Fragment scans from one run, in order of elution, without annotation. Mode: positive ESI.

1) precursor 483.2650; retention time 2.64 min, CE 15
97.0408 <83>
110.0710 <63>
149.1081 <69>
204.8922 <74>
253.1910 <72>
271.2122 <100>
284.9547 <59>
354.0829 <100>
384.2613 <65>
385.1959 <67>

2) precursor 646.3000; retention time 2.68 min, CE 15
84.0823 <63>
129.1051 <66>
367.1797 <43>
400.1899 <52>
487.3077 <40>
509.1418 <58>
542.2420 <60>
582.1578 <100>
588.7930 <38>
646.2961 <73>

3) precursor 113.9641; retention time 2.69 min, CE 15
73.9364 <100>

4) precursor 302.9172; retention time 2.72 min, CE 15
66.9064 <29>
88.0220 <74>
183.9272 <24>
204.8755 <30>
209.8737 <100>
227.8822 <51>
229.8770 <23>
244.9255 <22>
245.8930 <31>
270.8779 <26>

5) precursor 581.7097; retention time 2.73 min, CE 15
111.0942 <100>
116.0881 <93>
183.1497 <76>
193.0742 <60>
292.9494 <62>
416.2117 <55>
418.7755 <59>
457.3348 <76>
525.2864 <76>
574.6139 <93>

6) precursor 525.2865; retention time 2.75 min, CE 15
525.2864 <100>

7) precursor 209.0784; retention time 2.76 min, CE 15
80.9685 <23>
132.9037 <82>
149.0079 <20>
149.9066 <100>
151.9194 <18>
167.9208 <19>
168.9280 <36>
184.0813 <53>
195.1001 <19>
209.0762 <22>

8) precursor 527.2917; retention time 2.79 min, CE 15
120.0401 <7>
154.1256 <7>
162.9426 <9>
165.1037 <8>
257.2340 <7>
277.1699 <19>
297.1879 <8>
428.1407 <13>
434.7386 <7>
527.2865 <100>

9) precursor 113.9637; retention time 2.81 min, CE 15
56.0852 <35>
70.0659 <68>
76.0052 <35>
78.0223 <41>
80.0563 <31>
98.0146 <100>
104.9925 <37>

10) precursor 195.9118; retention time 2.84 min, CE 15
71.9286 <36>
84.9615 <72>
107.0459 <56>
115.9656 <90>
120.9521 <85>
138.9020 <41>
166.0064 <100>
171.0935 <49>
171.1167 <41>
194.1003 <77>

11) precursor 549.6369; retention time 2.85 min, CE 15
129.1076 <36>
290.1022 <36>
399.6869 <39>
406.7222 <77>
425.1485 <34>
458.7020 <68>
482.7878 <37>
483.9903 <87>
504.4881 <100>
539.6466 <56>

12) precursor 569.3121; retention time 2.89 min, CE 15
569.3123 <100>

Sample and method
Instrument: Waters SYNAPT G2-S
